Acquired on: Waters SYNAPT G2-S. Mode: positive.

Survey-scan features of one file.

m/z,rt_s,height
621.3794,9,3.2e3
667.9893,10,2.6e3
492.8606,10,2.2e3
691.4286,14,3.3e3
553.3714,15,3.0e4
532.4402,15,1.5e4
329.2154,15,5.7e3
515.4139,16,1.3e5
537.3957,16,7.7e4
607.5668,16,2.5e4
579.5357,16,2.3e4
647.4605,16,1.3e4
663.4548,16,7.3e3
552.5061,16,3.8e3
694.6338,18,4.5e3
550.6295,20,1.9e4
357.2096,22,1.7e4
615.3383,22,1.5e4
312.1711,22,1.4e4
354.1953,22,1.3e4
310.1556,22,1.3e4
640.5877,22,1.1e4
356.1921,22,1.0e4
347.1871,22,9.1e3
522.5983,22,8.4e3
342.1761,22,7.2e3
409.1371,22,7.0e3
371.2261,22,6.8e3
384.2198,22,6.2e3
277.8824,22,5.9e3
321.1611,23,1.3e6
459.2417,23,4.3e5
431.2104,23,2.7e5
246.8638,23,2.5e5
199.1130,23,2.3e5
319.1454,23,1.7e5
337.1559,23,1.6e5
127.9805,23,1.4e5
393.1379,23,1.3e5
335.1403,23,1.2e5
323.1735,23,1.1e5
375.1326,23,1.0e5
181.1025,23,9.8e4
213.0922,23,8.5e4
197.0974,23,8.4e4
380.2258,23,8.0e4
353.1509,23,7.6e4
337.1837,23,7.6e4
407.1067,23,6.8e4
559.1666,23,6.7e4
317.1298,23,6.3e4
421.0858,23,6.2e4
339.1991,23,6.1e4
413.2361,23,5.9e4
231.1029,23,5.1e4
264.8741,23,5.0e4
165.0711,23,5.0e4
519.2417,23,4.9e4
141.0711,23,4.8e4
531.1353,23,4.8e4
336.1454,23,4.7e4
351.1350,23,4.6e4
198.1290,23,4.5e4
637.3067,23,4.2e4
142.0785,23,4.1e4
385.2048,23,4.1e4
198.1038,23,3.8e4
129.0699,23,3.7e4
171.1181,23,3.6e4
152.0632,23,3.4e4
669.4746,23,3.3e4
168.0941,23,3.3e4
200.1445,23,3.3e4
423.0998,23,3.2e4
244.8686,23,3.1e4
463.2386,23,3.0e4
253.0979,23,2.9e4
98.9623,23,2.8e4
391.1074,23,2.8e4
457.2466,23,2.7e4
166.0781,23,2.7e4
263.9028,23,2.6e4
214.0978,23,2.5e4
218.8686,23,2.2e4
393.2207,23,2.2e4
271.2644,23,2.2e4
333.1240,23,2.1e4
429.2155,23,2.0e4
435.2068,23,2.0e4
369.1452,23,1.9e4
367.1302,23,1.9e4
641.4445,23,1.9e4
697.5071,23,1.9e4
771.5441,23,1.8e4
408.7893,23,1.8e4
318.7938,23,1.8e4
373.1172,23,1.8e4
498.1252,23,1.8e4
737.2315,23,1.8e4
195.0818,23,1.8e4
398.2360,23,1.8e4
232.8847,23,1.7e4
267.2696,23,1.7e4
437.0806,23,1.7e4
130.9886,23,1.6e4
287.8903,23,1.6e4
145.0657,23,1.6e4
290.8899,23,1.6e4
171.0816,23,1.5e4
526.1564,23,1.5e4
250.8600,23,1.5e4
441.2311,23,1.5e4
363.7916,23,1.5e4
683.2682,23,1.5e4
105.0709,23,1.4e4
457.0981,23,1.4e4
282.8848,23,1.4e4
386.2768,23,1.4e4
202.8737,23,1.3e4
435.0657,23,1.3e4
212.1082,23,1.3e4
372.2612,23,1.3e4
149.0609,23,1.3e4
158.0739,23,1.2e4
407.0701,23,1.2e4
100.9577,23,1.2e4
663.2959,23,1.2e4
399.2204,23,1.2e4
364.8356,23,1.2e4
363.1004,23,1.1e4
201.8660,23,1.1e4
255.1015,23,1.1e4
110.0610,23,1.1e4
119.0867,23,1.1e4
543.1942,23,1.1e4
239.2380,23,1.1e4
667.4602,23,1.1e4
485.1291,23,1.1e4
391.0751,23,1.1e4
144.0581,23,1.1e4
557.1711,23,1.0e4
405.1130,23,1.0e4
599.3254,23,1.0e4
281.9134,23,1.0e4
445.2265,23,1.0e4
389.1126,23,1.0e4
426.2320,23,1.0e4
681.2547,23,9.9e3
695.2849,23,9.7e3
222.9813,23,9.6e3
172.8633,23,9.3e3
178.9915,23,9.3e3
236.8792,23,9.3e3
617.3401,23,9.2e3
214.1239,23,9.2e3
383.2122,23,8.9e3
455.0835,23,8.8e3
135.0565,23,8.6e3
747.4744,23,8.5e3
124.0404,23,8.4e3
377.0811,23,8.2e3
132.9836,23,8.2e3
516.1381,23,8.1e3
487.2737,23,8.0e3
416.2418,23,8.0e3
194.9861,23,7.9e3
367.1969,23,7.9e3
114.9667,23,7.9e3
170.1088,23,7.8e3
563.1638,23,7.7e3
371.2063,23,7.6e3
341.1305,23,7.6e3
494.5672,23,7.5e3
571.2939,23,7.5e3
196.0880,23,7.4e3
677.2749,23,7.4e3
266.8746,23,7.3e3
483.1152,23,7.2e3
178.0789,23,7.1e3
249.8873,23,7.1e3
201.0921,23,7.0e3
265.9031,23,7.0e3
277.1806,23,6.9e3
699.2624,23,6.9e3
143.9603,23,6.9e3
250.8949,23,6.8e3
182.0735,23,6.8e3
373.2617,23,6.7e3
211.0767,23,6.7e3
237.1043,23,6.4e3
491.2108,23,6.4e3
417.2316,23,6.2e3
169.0660,23,5.6e3
185.1336,24,1.5e6
305.1661,24,7.6e5
183.1181,24,7.5e5
307.1816,24,3.9e5
303.1505,24,2.4e5
143.0867,24,2.1e5
329.1640,24,1.4e5
97.9697,24,1.0e5
128.0632,24,9.7e4
155.0866,24,9.2e4
215.1077,24,6.2e4
357.1223,24,6.1e4
123.0564,24,5.9e4
157.1024,24,5.1e4
339.1713,24,3.9e4
153.0706,24,3.4e4
167.0865,24,3.3e4
169.1020,24,3.1e4
458.2356,24,3.0e4
179.0865,24,2.7e4
217.1235,24,2.5e4
743.5125,24,2.4e4
201.1284,24,2.0e4
421.2522,24,1.9e4
355.1641,24,1.9e4
377.1485,24,1.8e4
413.2003,24,1.7e4
115.0553,24,1.6e4
159.0814,24,1.5e4
196.1133,24,1.5e4
229.0872,24,1.4e4
503.2684,24,1.4e4
139.9890,24,1.4e4
454.2626,24,1.4e4
665.3100,24,1.4e4
147.0452,24,1.3e4
301.1360,24,1.3e4
635.3374,24,1.3e4
154.0774,24,1.3e4
244.2648,24,1.2e4
240.1395,24,1.2e4
715.4813,24,1.2e4
558.1619,24,1.2e4
515.1380,24,1.2e4
371.1611,24,1.0e4
292.2038,24,9.6e3
291.1968,24,9.1e3
187.1130,24,8.7e3
667.2750,24,8.3e3
668.4668,24,8.1e3
530.1297,24,7.8e3
408.0767,24,7.6e3
385.1407,24,7.6e3
697.2486,24,7.6e3
371.1019,24,7.4e3
423.2526,24,7.1e3
377.1670,24,7.0e3
245.0816,24,6.9e3
549.1416,24,6.7e3
405.0886,24,6.7e3
141.9845,24,6.1e3
139.9645,24,5.6e3
343.1430,25,3.3e5
313.2750,25,1.5e5
359.1376,25,6.8e4
315.1942,25,6.4e4
131.0867,25,2.9e4
430.2037,25,2.0e4
713.2843,25,1.7e4
275.1563,25,1.7e4
681.3053,25,1.2e4
403.1790,25,9.2e3
453.1677,25,8.9e3
697.3004,25,8.9e3
247.0979,25,7.6e3
138.0561,25,7.5e3
237.1498,25,7.0e3
711.2791,25,6.4e3
505.2836,25,6.3e3
683.3197,25,6.2e3
285.2436,25,6.1e3
361.1532,26,6.6e4
415.2129,26,2.3e4
391.1297,26,1.7e4
437.1955,26,1.7e4
107.0501,26,1.6e4
373.0963,26,1.4e4
679.2892,26,1.2e4
310.2389,26,1.0e4
449.2132,26,9.9e3
649.3169,26,7.3e3
664.2992,26,6.9e3
403.2159,26,6.9e3
345.1579,27,9.8e4
377.1278,27,1.8e4
475.2364,27,8.6e3
667.3259,27,8.1e3
421.1810,27,7.6e3
666.3136,27,6.5e3
415.2379,28,3.1e4
345.1371,28,1.6e4
331.2857,28,1.5e4
375.1105,28,1.4e4
361.1317,28,1.0e4
651.3325,28,7.9e3
392.1100,28,6.7e3
364.2746,28,5.0e3
353.2676,29,1.3e5
327.2907,31,4.8e3
367.2834,31,4.4e3
341.3064,32,2.2e5
443.2694,32,4.0e4
659.2884,32,1.4e4
369.2387,32,1.1e4
711.5760,32,4.9e3
95.0865,32,4.0e3
359.3170,33,5.0e4
299.2957,33,2.9e4
378.2906,33,6.3e3
504.2713,33,4.4e3
687.4728,33,4.3e3
654.3332,34,1.0e4
381.2989,35,2.7e5
397.2722,35,3.2e4
739.6070,35,7.0e3
327.2248,35,6.6e3
359.2460,35,4.2e3
324.2303,35,3.6e3
285.2807,36,9.0e3
639.3121,37,4.9e3
71.0863,37,3.1e3
771.5784,37,2.9e3
799.6065,38,7.9e3
675.2628,40,4.4e3
637.4132,40,3.6e3
399.2769,41,4.5e3
461.2799,41,3.9e3
505.2758,42,4.1e3
363.7912,42,2.8e3
315.1618,43,3.5e3
400.3444,43,3.3e3
282.8845,43,3.0e3
553.3716,44,6.1e3
365.2066,44,5.0e3
140.0695,44,2.9e3
325.2738,44,2.5e3
597.2333,46,2.8e3
308.9001,47,2.7e3
553.3808,48,7.8e3
327.2186,48,4.1e3
309.1751,48,4.0e3
193.0028,48,2.9e3
369.2332,50,5.1e3
115.9650,50,3.2e3
250.8948,50,2.5e3
365.1928,51,4.2e3
394.2232,51,3.1e3
341.1783,52,3.8e3
195.0885,52,3.1e3
620.1607,52,3.1e3
516.3617,53,2.8e3
1078.8202,53,2.6e3
524.3626,53,2.4e3
425.3759,54,3.5e3
395.1958,54,3.1e3
99.9699,54,2.5e3
404.1204,55,2.8e3
408.1305,55,2.5e3
511.3403,56,4.5e3
132.9788,56,3.8e3
667.4294,56,3.4e3
667.6077,56,2.6e3
419.3730,56,2.5e3
459.2730,57,4.6e3
342.1880,57,3.0e3
325.2746,59,2.9e3
361.3670,59,2.6e3
685.4653,60,3.0e3
439.3551,60,3.0e3
237.2225,60,2.7e3
396.1723,60,2.7e3
673.3765,61,3.2e3
521.2440,61,3.1e3
400.3427,61,2.8e3
668.6190,61,2.3e3
231.2122,62,2.5e3
132.9836,63,4.1e3
655.9965,63,3.0e3
452.2846,63,2.9e3
363.3116,63,2.6e3
468.3897,63,2.5e3
554.3185,64,3.1e3
127.0357,64,3.0e3
517.3705,64,2.6e3
428.2849,64,2.6e3
258.2445,64,2.2e3
308.8999,64,2.2e3
325.1837,65,3.9e3
492.8635,65,2.7e3
250.8946,65,2.3e3
593.4279,66,4.8e3
754.5514,66,3.0e3
392.8159,66,2.4e3
553.3699,68,5.6e3
453.8960,68,3.2e3
620.1595,68,2.9e3
714.5400,68,2.9e3
